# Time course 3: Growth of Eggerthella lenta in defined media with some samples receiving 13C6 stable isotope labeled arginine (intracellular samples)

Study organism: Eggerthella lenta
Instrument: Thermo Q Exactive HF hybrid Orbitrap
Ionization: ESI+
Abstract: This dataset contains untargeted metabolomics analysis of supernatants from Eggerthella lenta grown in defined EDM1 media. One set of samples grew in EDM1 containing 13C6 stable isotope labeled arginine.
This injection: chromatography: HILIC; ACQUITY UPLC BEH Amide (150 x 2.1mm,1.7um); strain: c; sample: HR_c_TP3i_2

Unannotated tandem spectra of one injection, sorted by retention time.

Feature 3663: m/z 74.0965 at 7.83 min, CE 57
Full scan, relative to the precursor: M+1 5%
0-4%:
74.060
50-100%:
74.097

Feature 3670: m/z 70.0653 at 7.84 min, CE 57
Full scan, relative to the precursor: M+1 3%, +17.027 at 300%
0-4%:
68.050
50-100%:
70.065

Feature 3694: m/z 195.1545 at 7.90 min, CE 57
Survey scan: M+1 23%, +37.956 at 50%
0-4%:
67.054 70.065 89.060 117.104
4-15%:
178.128
15-50%:
61.059 135.103
50-100%:
74.079 195.157

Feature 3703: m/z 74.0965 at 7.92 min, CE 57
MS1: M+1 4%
50-100%:
74.097

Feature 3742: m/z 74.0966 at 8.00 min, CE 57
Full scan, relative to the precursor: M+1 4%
0-4%:
74.060
50-100%:
74.097

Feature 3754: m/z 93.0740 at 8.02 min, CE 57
50-100%:
51.909 54.167 59.485 62.200 62.592 72.960 74.386

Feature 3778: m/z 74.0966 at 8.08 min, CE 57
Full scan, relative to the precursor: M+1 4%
0-4%:
74.060
50-100%:
74.097

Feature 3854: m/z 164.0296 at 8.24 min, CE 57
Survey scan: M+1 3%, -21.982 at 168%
0-4%:
118.087
50-100%:
62.982 120.003 164.030

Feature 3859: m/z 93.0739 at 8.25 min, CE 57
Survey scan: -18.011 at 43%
50-100%:
75.976 78.933

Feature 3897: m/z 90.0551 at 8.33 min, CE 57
50-100%:
72.081

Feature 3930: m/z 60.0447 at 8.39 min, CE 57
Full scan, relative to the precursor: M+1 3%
0-4%:
51.105 55.989
50-100%:
60.045

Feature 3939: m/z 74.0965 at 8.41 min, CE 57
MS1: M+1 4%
0-4%:
56.050
50-100%:
74.097

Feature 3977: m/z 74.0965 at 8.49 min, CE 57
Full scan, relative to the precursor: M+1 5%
0-4%:
56.050
50-100%:
74.097

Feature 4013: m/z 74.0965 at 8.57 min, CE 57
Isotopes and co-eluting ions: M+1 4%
0-4%:
56.050
50-100%:
74.097

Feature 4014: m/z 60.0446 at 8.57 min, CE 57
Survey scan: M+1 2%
0-4%:
60.081
50-100%:
60.045

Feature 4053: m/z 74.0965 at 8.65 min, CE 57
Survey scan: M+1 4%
0-4%:
56.050
50-100%:
74.097

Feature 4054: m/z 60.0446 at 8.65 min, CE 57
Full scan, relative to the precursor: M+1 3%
0-4%:
50.914
50-100%:
60.045

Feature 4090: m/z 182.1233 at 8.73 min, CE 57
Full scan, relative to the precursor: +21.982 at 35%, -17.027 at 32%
0-4%:
182.123
4-15%:
119.072 120.104 121.088
15-50%:
118.088 165.097
50-100%:
74.079

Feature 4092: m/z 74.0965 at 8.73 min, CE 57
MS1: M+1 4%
0-4%:
74.060
50-100%:
74.097

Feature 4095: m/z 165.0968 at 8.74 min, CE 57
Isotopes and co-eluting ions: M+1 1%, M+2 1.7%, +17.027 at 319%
0-4%:
72.063 90.074 120.104
4-15%:
119.072 165.097
15-50%:
118.088
50-100%:
74.079

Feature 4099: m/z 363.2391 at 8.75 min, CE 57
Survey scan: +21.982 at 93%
0-4%:
72.063
4-15%:
119.072 120.104 121.088
15-50%:
118.088
50-100%:
74.079 165.097 182.123

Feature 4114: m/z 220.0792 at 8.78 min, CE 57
4-15%:
88.000 141.074 210.210
50-100%:
220.080

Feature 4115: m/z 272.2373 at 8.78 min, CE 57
0-4%:
106.125
4-15%:
59.060 135.123 153.133 255.211
15-50%:
272.237
50-100%:
89.098

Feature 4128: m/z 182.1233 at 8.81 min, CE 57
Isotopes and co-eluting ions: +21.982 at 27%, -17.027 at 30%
0-4%:
90.074 182.123
4-15%:
119.072 120.104 121.088
15-50%:
118.088
50-100%:
74.079 165.097

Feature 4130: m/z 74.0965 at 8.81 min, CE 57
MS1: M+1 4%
0-4%:
74.060
50-100%:
74.097

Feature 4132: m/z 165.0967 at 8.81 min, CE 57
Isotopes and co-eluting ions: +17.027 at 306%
0-4%:
72.063 90.074 121.088
4-15%:
119.072 120.103
15-50%:
165.097
50-100%:
74.079 118.088

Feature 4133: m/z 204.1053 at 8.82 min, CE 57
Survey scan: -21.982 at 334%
4-15%:
160.096
15-50%:
143.070 158.080 187.079
50-100%:
204.105

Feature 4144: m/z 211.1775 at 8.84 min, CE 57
0-4%:
59.052 75.063 76.094 132.123
4-15%:
91.097 120.104 138.114 165.152
15-50%:
74.071 121.088 179.132
50-100%:
74.079 211.177

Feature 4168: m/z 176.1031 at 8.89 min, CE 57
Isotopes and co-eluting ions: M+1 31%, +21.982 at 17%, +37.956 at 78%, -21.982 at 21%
4-15%:
75.067 108.028 116.071
15-50%:
113.071
50-100%:
70.065 159.077

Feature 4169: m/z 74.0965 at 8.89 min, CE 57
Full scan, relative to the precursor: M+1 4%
0-4%:
74.060
50-100%:
74.097

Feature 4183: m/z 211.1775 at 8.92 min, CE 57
4-15%:
76.094 164.113 165.152
15-50%:
74.071 91.097 121.088
50-100%:
74.079 211.177

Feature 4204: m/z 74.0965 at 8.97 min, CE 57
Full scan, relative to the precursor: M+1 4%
0-4%:
74.060
50-100%:
74.097

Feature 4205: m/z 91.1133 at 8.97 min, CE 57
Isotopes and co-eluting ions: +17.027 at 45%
0-4%:
56.013 56.948
4-15%:
74.087
50-100%:
91.113

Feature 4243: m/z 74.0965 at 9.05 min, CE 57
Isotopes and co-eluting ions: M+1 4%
0-4%:
56.050
50-100%:
74.097

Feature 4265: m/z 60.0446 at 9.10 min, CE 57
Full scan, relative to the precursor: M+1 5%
0-4%:
60.081
4-15%:
60.064
15-50%:
60.056
50-100%:
60.045

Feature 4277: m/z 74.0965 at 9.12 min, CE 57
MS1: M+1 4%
0-4%:
56.050
50-100%:
74.097

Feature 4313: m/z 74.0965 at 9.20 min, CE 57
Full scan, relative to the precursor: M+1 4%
0-4%:
56.050
50-100%:
74.097

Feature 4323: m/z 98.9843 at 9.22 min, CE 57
50-100%:
98.984

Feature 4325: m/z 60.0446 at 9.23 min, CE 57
0-4%:
50.105 50.654
50-100%:
60.045

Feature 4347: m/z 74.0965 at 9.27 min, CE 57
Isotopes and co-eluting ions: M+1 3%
0-4%:
56.050
50-100%:
74.097

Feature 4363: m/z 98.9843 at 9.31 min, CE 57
0-4%:
99.055
50-100%:
98.984

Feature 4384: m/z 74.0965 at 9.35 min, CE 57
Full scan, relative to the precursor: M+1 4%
0-4%:
56.050
50-100%:
74.097

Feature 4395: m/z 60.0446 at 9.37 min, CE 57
0-4%:
60.081
15-50%:
60.056
50-100%:
60.045

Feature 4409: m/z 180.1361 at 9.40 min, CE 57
0-4%:
60.056 76.094 117.104
4-15%:
120.084 134.111 135.115 163.110 164.113
15-50%:
61.059 73.075 121.088 180.136
50-100%:
74.079

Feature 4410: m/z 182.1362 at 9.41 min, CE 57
0-4%:
76.094 122.093 135.114
4-15%:
61.059 75.085 122.084 136.111 165.109
15-50%:
62.056 75.076 121.088 182.136
50-100%:
74.079

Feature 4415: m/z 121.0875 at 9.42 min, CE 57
4-15%:
121.088
50-100%:
74.079

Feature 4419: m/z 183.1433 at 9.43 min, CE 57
0-4%:
113.964 117.104
4-15%:
76.094 135.115 137.119 166.117
15-50%:
61.059 123.092 183.144
50-100%:
74.079

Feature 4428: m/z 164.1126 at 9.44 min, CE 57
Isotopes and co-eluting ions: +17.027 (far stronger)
0-4%:
72.063 75.063 89.089 100.077 118.088 120.103 147.086
4-15%:
121.087
15-50%:
117.104
50-100%:
74.079 164.113

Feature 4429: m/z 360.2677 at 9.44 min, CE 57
0-4%:
60.056 75.063 76.094 116.101 134.111 164.113
4-15%:
120.085 121.088 135.115 163.110
15-50%:
61.059 73.075
50-100%:
74.079 180.136 181.139

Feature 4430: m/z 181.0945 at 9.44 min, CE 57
0-4%:
76.094 117.104
4-15%:
135.114 164.113
15-50%:
61.059 121.088
50-100%:
74.079

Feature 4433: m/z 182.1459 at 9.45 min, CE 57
0-4%:
76.094 122.093 135.114 165.108
4-15%:
61.059 75.085 122.084 136.111
15-50%:
62.056 75.076 121.088
50-100%:
74.079

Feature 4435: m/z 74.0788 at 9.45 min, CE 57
0-4%:
56.050 72.063
50-100%:
74.079

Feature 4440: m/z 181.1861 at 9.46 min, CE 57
0-4%:
76.094 117.104
4-15%:
135.115 164.113
15-50%:
61.059 121.088
50-100%:
74.079

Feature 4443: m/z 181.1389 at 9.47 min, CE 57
0-4%:
76.094 117.104
4-15%:
135.114 164.113
15-50%:
61.059 121.088 181.139
50-100%:
74.079

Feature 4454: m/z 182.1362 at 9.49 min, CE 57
0-4%:
76.094 118.101 122.093 135.115 165.108
4-15%:
61.059 75.085 122.084 136.111
15-50%:
62.056 75.076 121.088 182.135
50-100%:
74.079

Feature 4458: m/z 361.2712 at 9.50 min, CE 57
0-4%:
164.113
4-15%:
121.088 135.114
15-50%:
61.059
50-100%:
74.079 181.139

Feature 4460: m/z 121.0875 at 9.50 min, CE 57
4-15%:
121.088
50-100%:
74.079

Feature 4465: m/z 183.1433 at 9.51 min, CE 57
0-4%:
76.094 117.104 135.114 154.990 159.970
4-15%:
56.943 72.937 90.948 113.964 131.975 137.118 166.117
15-50%:
61.059 123.092 183.144
50-100%:
74.079

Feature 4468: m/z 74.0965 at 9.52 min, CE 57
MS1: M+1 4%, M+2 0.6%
0-4%:
56.050
50-100%:
74.097

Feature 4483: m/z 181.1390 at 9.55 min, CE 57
0-4%:
75.063 76.094
4-15%:
135.114 164.113
15-50%:
61.059 121.088 181.139
50-100%:
74.079

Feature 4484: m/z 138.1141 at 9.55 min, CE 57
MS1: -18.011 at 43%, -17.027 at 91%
0-4%:
120.104
15-50%:
121.088
50-100%:
74.079

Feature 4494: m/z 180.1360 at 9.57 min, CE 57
0-4%:
60.056 75.063 76.094 117.104
4-15%:
120.084 134.111 135.114 163.109 164.113
15-50%:
61.059 73.075 121.088 180.136
50-100%:
74.079

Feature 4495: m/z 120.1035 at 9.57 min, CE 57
4-15%:
73.075 102.093 120.104
50-100%:
74.079
